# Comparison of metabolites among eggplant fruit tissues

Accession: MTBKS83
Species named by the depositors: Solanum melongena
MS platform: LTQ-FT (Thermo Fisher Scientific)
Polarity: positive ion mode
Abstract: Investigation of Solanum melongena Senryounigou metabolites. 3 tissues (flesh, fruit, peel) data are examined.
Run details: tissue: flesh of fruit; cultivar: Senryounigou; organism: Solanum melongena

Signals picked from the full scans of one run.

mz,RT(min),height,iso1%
298.097,15.70,3.5e3,-
444.141,15.79,6.7e3,-
448.194,15.79,6.3e3,-
235.180,15.89,7.3e3,-
380.032,15.89,5.9e3,-
517.156,15.93,6.7e3,25
235.144,15.98,4.9e3,-
448.172,16.03,6.4e3,-
444.141,16.13,3.5e3,-
205.097,16.27,7.6e3,-
235.180,16.51,7.7e3,-
265.154,16.55,1.1e4,-
603.218,16.55,1.1e4,37
265.155,16.59,1.9e4,-
265.158,16.59,3.2e3,-
1012.251,16.64,4.0e3,35
840.318,16.68,3.6e3,42
609.281,16.92,2.3e4,-
810.416,16.92,1.3e4,-
235.181,16.97,8.9e3,-
1118.724,17.02,7.5e3,62
603.218,17.10,8.9e3,36
810.918,17.15,1.1e4,50
610.284,17.15,5.1e3,-
235.180,17.20,8.3e3,-
1012.252,17.20,4.1e3,-
963.376,17.46,5.7e3,-
372.129,17.50,2.2e4,25
380.032,17.50,7.0e3,-
178.051,17.50,3.3e3,-
355.106,17.53,8.5e4,9
355.098,17.53,6.3e4,16
177.550,17.53,1.2e4,21
177.547,17.53,6.8e3,25
356.089,17.53,5.9e3,-
177.548,17.53,4.3e3,39
355.102,17.57,4.1e5,19
355.094,17.57,6.3e4,16
177.549,17.57,1.9e4,14
177.551,17.57,8.4e3,31
709.198,17.57,8.0e3,46
177.546,17.57,6.9e3,13
400.160,17.57,5.3e3,-
391.284,17.57,3.7e3,-
177.553,17.57,3.6e3,-
177.553,17.57,3.2e3,-
355.120,17.60,5.1e3,19
177.545,17.60,5.0e3,18
726.224,17.64,4.1e4,55
727.246,17.64,3.6e3,-
726.190,17.67,5.3e3,34
726.243,17.67,4.7e3,-
726.259,17.67,3.7e3,50
372.120,17.67,3.6e3,-
504.270,17.91,1.2e4,-
603.218,18.00,1.5e4,36
985.310,18.00,3.2e3,-
707.181,18.13,2.1e4,57
724.209,18.13,1.2e4,31
707.149,18.18,4.1e3,50
470.229,18.23,2.9e4,13
235.181,18.23,8.3e3,-
470.237,18.23,4.2e3,-
235.180,18.36,9.5e3,-
441.103,18.41,1.5e4,-
458.130,18.41,9.2e3,26
502.255,18.41,7.6e3,43
423.092,18.45,4.9e3,-
603.219,18.68,4.0e3,-
385.113,18.73,6.3e3,-
1069.027,19.03,8.1e3,141
375.144,19.16,3.8e3,-
707.182,19.20,6.7e3,49
724.209,19.20,3.9e3,38
900.496,19.24,3.6e4,49
900.442,19.24,6.1e3,-
235.180,19.28,1.1e4,-
584.308,19.33,3.3e3,-
339.107,19.51,1.2e4,22
721.198,19.59,3.3e3,-
884.500,19.63,9.1e4,50
442.238,19.63,3.9e3,-
885.427,19.63,3.0e3,-
391.284,19.67,3.5e3,24
380.032,19.71,7.5e3,-
785.922,19.85,7.5e3,-
785.121,19.89,1.9e4,-
981.400,19.89,1.8e4,-
785.321,19.89,1.8e4,-
785.521,19.89,1.5e4,-
981.149,19.89,1.4e4,99
785.722,19.89,1.0e4,-
784.920,19.89,7.8e3,-
235.180,20.03,1.1e4,-
369.122,20.03,1.1e4,11
369.127,20.03,6.5e3,19
369.112,20.03,6.4e3,31
724.209,20.03,4.9e3,39
184.557,20.03,4.0e3,-
369.118,20.06,5.7e4,11
754.256,20.06,1.8e4,42
369.109,20.06,1.1e4,18
707.181,20.06,8.9e3,50
369.100,20.06,7.5e3,-
386.145,20.06,7.5e3,-
977.393,20.06,3.8e3,61
970.501,20.31,2.1e4,45
235.181,21.18,1.1e4,18
380.032,21.31,7.6e3,-
446.145,21.31,5.1e3,-
878.454,21.36,3.0e4,40
235.181,21.36,9.6e3,-
1139.654,21.53,5.0e3,-
862.459,21.69,2.2e5,45
235.181,21.69,1.1e4,-
431.224,21.69,9.5e3,-
431.218,21.69,9.4e3,-
431.231,21.69,7.5e3,-
431.244,21.69,4.2e3,-
862.437,21.73,1.2e4,81
380.032,21.85,8.4e3,-
517.134,22.11,2.0e4,28
378.035,22.11,1.2e4,32
609.217,22.14,5.3e3,-
442.216,22.14,5.0e3,81
884.500,22.17,6.7e5,50
884.528,22.17,8.6e4,28
722.447,22.17,3.6e4,35
442.238,22.17,2.9e4,9
442.245,22.17,2.5e4,43
442.252,22.17,2.1e4,45
576.390,22.17,1.6e4,-
442.221,22.17,8.9e3,45
442.265,22.17,7.5e3,39
442.260,22.17,7.1e3,50
442.232,22.17,6.8e3,59
442.213,22.17,6.8e3,-
885.380,22.17,6.8e3,-
414.337,22.17,6.7e3,-
885.583,22.17,5.9e3,47
442.227,22.17,5.5e3,44
391.284,22.17,4.9e3,-
294.823,22.17,4.0e3,-
442.272,22.17,3.8e3,-
885.615,22.17,3.8e3,-
1000.548,22.23,3.4e4,59
1000.481,22.23,4.4e3,-
609.307,22.23,3.1e3,-
948.459,22.35,1.0e5,52
867.474,22.47,1.1e4,-
1064.564,22.47,6.7e3,-
1029.527,22.47,5.9e3,-
1047.537,22.53,1.8e5,63
1082.574,22.53,3.1e4,53
885.485,22.53,1.3e4,49
1056.050,22.53,9.7e3,119
523.762,22.53,7.8e3,-
523.753,22.53,7.2e3,-
1048.654,22.53,3.3e3,-
434.252,22.56,1.2e4,-
1048.511,22.56,9.4e3,-
289.498,22.56,4.5e3,-
868.505,22.59,1.4e6,50
868.529,22.59,2.4e5,36
434.241,22.59,4.4e4,48
434.255,22.59,3.3e4,45
576.389,22.59,3.1e4,27
722.448,22.59,2.9e4,29
434.247,22.59,2.6e4,49
869.009,22.59,2.4e4,-
434.223,22.59,2.0e4,46
434.267,22.59,2.0e4,42
976.042,22.59,1.6e4,-
434.754,22.59,1.5e4,40
434.217,22.59,1.5e4,52
869.599,22.59,1.2e4,-
434.262,22.59,1.1e4,48
434.738,22.59,9.8e3,-
434.229,22.59,9.5e3,32
958.022,22.59,9.2e3,-
289.489,22.59,8.6e3,-
976.544,22.59,8.4e3,-
289.492,22.59,8.2e3,-
434.208,22.59,7.2e3,-
869.283,22.59,5.8e3,124
289.487,22.59,4.6e3,-
870.393,22.59,3.8e3,-
289.484,22.59,3.3e3,-
266.233,22.59,3.0e3,-
810.416,22.62,2.1e4,89
235.180,22.65,1.4e4,-
811.419,22.65,8.0e3,-
1031.543,22.78,6.8e5,53
1031.580,22.78,9.8e4,45
515.755,22.78,3.3e4,53
515.764,22.78,3.2e4,51
515.773,22.78,2.5e4,37
1032.047,22.78,1.5e4,31
1033.518,22.78,1.4e4,23
378.035,22.78,1.3e4,-
515.791,22.78,1.1e4,37
343.849,22.78,9.5e3,43
1031.339,22.78,9.4e3,136
343.852,22.78,6.6e3,63
515.729,22.78,6.1e3,76
343.837,22.78,5.6e3,-
1032.689,22.78,5.6e3,-
343.833,22.78,4.9e3,-
1031.876,22.78,3.8e3,157
1040.058,22.78,3.6e3,93
257.883,22.78,3.3e3,-
1032.091,22.78,3.2e3,-
380.032,22.81,9.5e3,-
739.427,22.81,6.4e3,42
515.781,22.81,6.2e3,56
515.739,22.81,5.7e3,57
1031.236,22.81,4.1e3,150
1032.721,22.81,4.1e3,110
1048.572,22.81,4.0e3,-
515.802,22.81,3.4e3,50
1066.580,22.84,3.0e4,55
1066.505,22.84,4.4e3,-
1120.730,22.88,4.5e3,-
378.025,23.03,3.1e3,-
1123.678,23.12,4.0e3,-
954.505,23.19,6.0e5,48
954.534,23.19,9.6e4,34
609.281,23.19,3.4e4,26
477.240,23.19,1.9e4,44
477.256,23.19,1.8e4,-
235.180,23.19,1.3e4,21
477.247,23.19,1.2e4,-
477.232,23.19,6.9e3,40
955.613,23.19,6.8e3,-
477.218,23.19,6.3e3,50
722.448,23.19,5.7e3,-
576.390,23.19,5.5e3,-
391.284,23.19,4.8e3,-
955.318,23.19,4.7e3,-
477.225,23.19,3.7e3,-
477.712,23.19,3.1e3,-
954.363,23.22,1.4e4,-
625.276,23.22,5.2e3,-
954.256,23.22,4.6e3,-
885.485,23.29,3.9e3,-
1117.543,23.42,1.2e5,61
1117.512,23.42,5.5e4,59
1152.581,23.42,1.7e4,60
1118.045,23.42,9.7e3,-
558.763,23.42,6.9e3,54
558.753,23.42,6.6e3,60
1118.689,23.42,5.7e3,63
1118.593,23.47,1.1e4,37
1045.559,23.82,5.1e3,66
235.180,24.13,1.1e4,-
235.181,24.57,1.0e4,20
380.032,24.62,7.8e3,-
1013.367,24.62,3.5e3,38
1032.409,24.92,3.7e3,37
224.186,24.92,3.6e3,-
235.182,25.05,9.9e3,-
235.180,25.40,1.2e4,-
1015.381,25.45,6.5e3,43
1032.409,25.45,3.4e3,52
235.180,25.62,1.2e4,-
575.370,25.89,6.0e3,41
235.180,26.48,1.3e4,17
639.338,26.65,3.6e3,-
600.294,26.69,2.8e4,36
235.180,26.69,1.3e4,18
600.302,26.69,9.8e3,-
600.271,26.69,6.0e3,-
609.255,26.69,4.2e3,-
609.267,26.77,3.2e3,24
680.328,26.81,5.5e3,31
663.301,26.86,3.3e3,23
380.032,26.90,8.9e3,-
235.180,27.03,1.2e4,-
380.032,27.08,9.8e3,-
609.295,27.21,3.9e3,-
680.328,27.34,5.9e3,33
663.301,27.34,3.7e3,60
235.180,27.39,1.3e4,-
602.311,27.47,6.6e3,-
708.381,27.52,4.0e3,43
655.333,27.52,3.3e3,-
602.310,27.77,3.2e4,34
602.286,27.77,4.9e3,-
682.344,27.86,6.8e3,19
647.307,27.86,6.2e3,33
811.920,27.86,3.4e3,-
796.475,27.91,4.0e3,54
235.180,28.09,1.3e4,-
561.353,28.13,3.1e3,-
235.181,28.18,1.2e4,-
540.947,28.18,3.5e3,62
665.317,28.27,1.5e4,42
726.392,28.50,4.9e3,-
235.181,28.64,1.2e4,-
379.039,28.64,3.1e3,-
380.032,28.68,8.8e3,-
568.325,28.86,5.9e3,-
469.354,28.99,3.9e3,-
508.268,29.17,6.5e3,-
380.032,29.26,8.0e3,-
235.180,29.35,1.3e4,-
540.612,29.58,3.4e3,-
694.344,29.81,4.0e3,46
677.317,29.81,3.8e3,38
550.314,30.04,1.1e4,25
679.333,30.18,1.6e4,55
696.359,30.18,1.4e4,32
235.181,30.46,1.2e4,-
510.283,30.51,6.0e3,-
492.272,30.51,3.6e3,-
235.180,30.55,1.4e4,-
540.947,30.60,3.5e3,-
1132.742,30.65,3.3e3,-
380.032,31.02,8.8e3,-
540.613,31.25,4.4e3,-
235.180,31.42,1.3e4,5
564.338,31.42,4.3e3,-
663.301,31.47,4.4e3,64
680.328,31.47,3.9e3,56
235.181,31.52,1.3e4,-
552.330,31.56,2.1e4,21
269.070,31.59,7.7e3,-
534.319,31.59,5.5e3,-
270.084,31.67,3.2e4,7
877.355,31.67,2.1e4,38
269.084,31.67,2.0e4,21
269.074,31.67,1.5e4,15
269.086,31.67,1.1e4,17
537.166,31.67,9.5e3,39
134.539,31.67,7.7e3,-
537.174,31.67,7.4e3,37
269.088,31.67,6.7e3,30
644.111,31.67,5.2e3,45
537.116,31.67,4.7e3,50
268.573,31.67,3.9e3,-
269.091,31.67,3.2e3,-
269.080,31.70,1.3e5,5
537.154,31.70,7.3e4,31
269.076,31.70,2.4e4,23
269.071,31.70,1.7e4,14
537.135,31.70,1.1e4,38
646.110,31.70,9.9e3,38
134.539,31.70,7.8e3,-
134.540,31.70,3.6e3,-
584.359,31.74,3.4e4,22
316.284,31.74,9.2e3,23
584.371,31.74,5.6e3,-
134.540,31.74,4.0e3,-
316.287,31.77,5.0e3,-
552.330,32.01,9.7e3,27
235.180,32.19,1.4e4,-
663.301,32.19,3.4e3,-
680.328,32.33,5.3e3,-
380.032,32.51,8.8e3,-
235.180,32.55,1.4e4,-
235.181,32.64,1.3e4,-
665.317,32.92,1.7e4,41
682.344,32.96,5.7e3,24
235.180,33.18,1.4e4,-
540.612,33.32,3.5e3,-
266.232,33.73,3.4e3,-
694.401,33.77,3.0e4,37
677.374,33.77,2.3e4,28
378.035,33.77,1.2e4,-
659.364,33.77,1.1e4,55
497.311,33.77,6.8e3,-
694.369,33.77,4.4e3,-
677.344,33.77,4.0e3,-
404.207,33.82,9.3e3,24
762.213,33.82,4.7e3,48
249.206,33.82,3.8e3,-
266.232,33.91,6.3e3,-
249.206,33.91,5.1e3,-
665.317,33.95,1.5e4,46
682.344,33.95,5.1e3,28
235.180,34.51,1.5e4,-
694.401,34.51,5.6e3,-
380.032,34.60,8.3e3,-
235.181,34.69,1.4e4,17
235.181,35.01,1.3e4,-
476.277,35.09,8.6e4,26
476.262,35.09,1.3e4,24
238.137,35.09,4.7e3,-
951.547,35.09,4.4e3,-
238.135,35.09,4.0e3,-
520.267,35.13,6.7e3,38
595.288,35.29,8.4e3,21
612.315,35.29,4.0e3,-
235.180,35.66,1.5e4,-
476.277,35.76,1.3e4,23
696.417,35.98,2.1e4,37
679.391,35.98,1.5e4,64
661.380,35.98,7.3e3,-
378.035,36.30,1.3e4,-
1123.705,36.48,3.6e3,73
